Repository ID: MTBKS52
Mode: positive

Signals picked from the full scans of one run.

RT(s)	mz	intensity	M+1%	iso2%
892	518.436	2.0e1	-	-
892	482.448	2.7e1	-	-
892	478.401	1.7e1	-	-
892	609.563	1.6e1	-	-
892	138.983	1.5e1	-	-
892	497.458	1.3e1	-	-
893	140.994	6.7e1	-	-
893	182.963	4.6e1	-	-
893	549.483	1.6e1	-	-
893	256.907	1.5e1	-	-
894	767.393	2.8e1	51	-
894	508.446	3.0e1	-	-
894	564.508	2.7e1	-	-
894	641.072	2.5e1	-	-
894	638.598	1.6e1	-	-
894	581.161	1.4e1	-	-
895	449.242	6.6e1	-	-
895	114.021	2.2e1	-	-
895	686.462	1.4e1	-	-
896	144.983	3.1e1	-	-
896	576.511	2.7e1	-	-
896	715.151	2.1e1	-	-
896	1023.375	1.6e1	-	-
896	141.986	7.0e1	-	-
896	574.497	3.1e1	-	-
896	610.573	2.6e1	-	-
896	635.567	2.0e1	-	-
896	649.593	1.8e1	-	-
896	617.544	1.2e1	-	-
897	580.537	3.5e1	-	-
897	969.477	3.3e1	-	-
897	245.875	3.2e1	-	-
897	552.510	2.8e1	46	-
897	239.236	2.5e1	-	-
897	650.599	2.3e1	-	-
897	101.011	2.1e1	-	-
897	927.180	1.6e1	-	-
897	450.248	2.4e1	-	-
897	687.089	2.4e1	-	-
897	512.483	2.3e1	-	-
897	632.559	2.3e1	-	-
897	579.516	2.1e1	-	-
897	498.476	2.1e1	-	-
897	117.963	1.9e1	-	-
897	565.513	1.5e1	-	-
897	511.460	1.2e1	-	-
898	354.318	7.2e1	-	-
898	606.542	3.1e1	-	-
898	539.172	3.1e1	-	-
898	537.466	2.1e1	-	-
898	518.438	2.0e1	-	-
898	623.560	1.2e1	-	-
898	566.519	3.7e1	-	-
898	592.538	3.6e1	-	-
898	598.420	3.5e1	-	-
898	480.414	2.2e1	-	-
898	656.558	2.1e1	-	-
898	453.758	2.0e1	-	-
898	663.589	1.6e1	-	-
899	594.544	3.5e1	-	-
899	544.436	2.1e1	-	-
899	549.479	2.0e1	-	-
899	100.963	1.6e1	-	-
899	541.503	1.3e1	-	-
899	1026.409	1.3e1	-	-
899	485.250	7.6e1	-	-
899	554.518	2.9e1	-	-
899	509.231	2.9e1	-	-
899	620.559	2.8e1	-	-
899	605.538	2.0e1	-	-
899	1013.437	1.9e1	-	-
899	540.177	1.7e1	-	-
899	614.506	1.7e1	-	-
899	355.317	1.7e1	-	-
899	625.581	1.5e1	-	-
899	490.406	1.3e1	-	-
900	542.173	5.9e1	-	-
900	991.447	4.8e1	-	-
900	245.877	4.0e1	-	-
900	496.447	3.3e1	-	-
900	636.598	3.2e1	-	-
900	263.226	3.0e1	-	-
900	283.263	1.8e1	-	-
900	567.516	1.7e1	-	-
900	182.959	5.0e1	-	-
900	991.468	5.0e1	-	-
900	338.159	4.5e1	-	-
900	608.560	3.8e1	-	-
900	568.525	3.6e1	-	-
900	580.525	3.4e1	-	-
900	304.959	3.2e1	-	-
900	271.089	2.0e1	-	-
900	521.454	1.6e1	-	-
900	629.150	1.2e1	-	-
901	969.488	4.6e1	-	-
901	529.216	4.4e1	-	-
901	534.461	3.6e1	-	-
901	539.159	3.5e1	-	-
901	767.382	2.5e1	-	-
901	498.465	2.4e1	-	-
901	540.511	2.3e1	-	-
901	1025.403	2.3e1	-	-
901	607.548	2.2e1	-	-
901	646.577	2.2e1	-	-
901	571.425	2.0e1	-	-
901	927.158	1.6e1	-	-
901	144.981	3.9e1	-	-
901	550.488	3.8e1	-	-
901	537.484	2.1e1	-	-
901	674.587	1.8e1	-	-
901	523.454	1.7e1	-	-
901	154.968	1.3e1	-	-
901	435.225	1.2e1	-	-
902	336.310	4.8e1	-	-
902	562.488	3.0e1	-	-
902	648.573	2.1e1	-	-
902	578.508	4.2e1	-	-
902	538.488	3.9e1	-	-
902	494.434	3.1e1	-	-
902	603.364	2.7e1	-	-
902	291.603	2.3e1	-	-
902	612.581	1.3e1	-	-
903	245.870	3.9e1	-	-
903	101.512	3.9e1	-	-
903	598.413	3.6e1	-	-
903	574.492	2.9e1	-	-
903	610.583	2.8e1	-	-
903	992.463	2.6e1	-	-
903	100.959	1.8e1	-	-
903	544.444	1.7e1	-	-
903	564.501	4.2e1	-	-
903	609.215	4.1e1	-	-
903	580.168	3.6e1	-	-
903	610.570	3.3e1	-	-
903	582.552	3.2e1	-	-
903	532.448	2.8e1	-	-
903	156.991	2.3e1	-	-
903	573.475	1.6e1	-	-
903	102.514	1.3e1	-	-
904	548.480	3.6e1	-	-
904	558.459	2.7e1	-	-
904	117.964	2.6e1	-	-
904	538.174	2.1e1	-	-
904	241.879	2.0e1	-	-
904	145.956	5.2e1	-	-
904	539.169	3.5e1	-	-
904	735.411	3.4e1	-	-
904	644.559	2.6e1	-	-
904	486.251	2.1e1	-	-
904	689.086	1.5e1	-	-
905	449.236	4.7e1	-	-
905	602.528	3.1e1	-	-
905	113.968	2.3e1	-	-
905	304.967	2.1e1	-	-
905	545.164	1.9e1	-	-
905	504.419	1.7e1	-	-
905	715.154	1.7e1	-	-
905	543.155	6.4e1	-	-
905	165.989	4.6e1	-	-
905	284.899	4.2e1	-	-
905	618.552	3.6e1	-	-
905	138.982	3.3e1	-	-
905	588.500	2.8e1	-	-
905	595.549	2.4e1	-	-
905	498.461	2.3e1	-	-
905	551.489	2.2e1	-	-
905	492.430	1.8e1	-	-
906	144.986	5.3e1	-	-
906	620.565	4.5e1	-	-
906	594.549	3.4e1	-	-
906	100.964	2.5e1	-	-
906	638.602	2.4e1	-	-
906	672.605	2.3e1	-	-
906	456.435	1.3e1	-	-
906	115.969	5.9e1	-	-
906	562.489	4.4e1	48	-
906	580.540	4.3e1	-	-
906	582.545	4.1e1	-	-
906	512.472	3.5e1	-	-
906	110.022	3.0e1	-	-
906	526.486	2.7e1	-	-
906	482.441	2.6e1	-	-
906	555.534	2.0e1	-	-
906	633.548	1.8e1	-	-
907	552.504	4.5e1	-	-
907	494.439	3.3e1	-	-
907	603.512	1.6e1	-	-
907	102.132	1.3e1	-	-
907	664.601	2.4e1	-	-
907	605.531	2.1e1	-	-
907	286.899	2.1e1	-	-
907	629.135	1.5e1	-	-
908	559.343	3.7e1	-	-
908	604.543	2.8e1	-	-
908	662.605	2.6e1	-	-
908	146.983	2.4e1	-	-
908	637.588	1.9e1	-	-
908	533.460	1.6e1	-	-
908	570.555	1.5e1	-	-
908	615.509	1.2e1	-	-
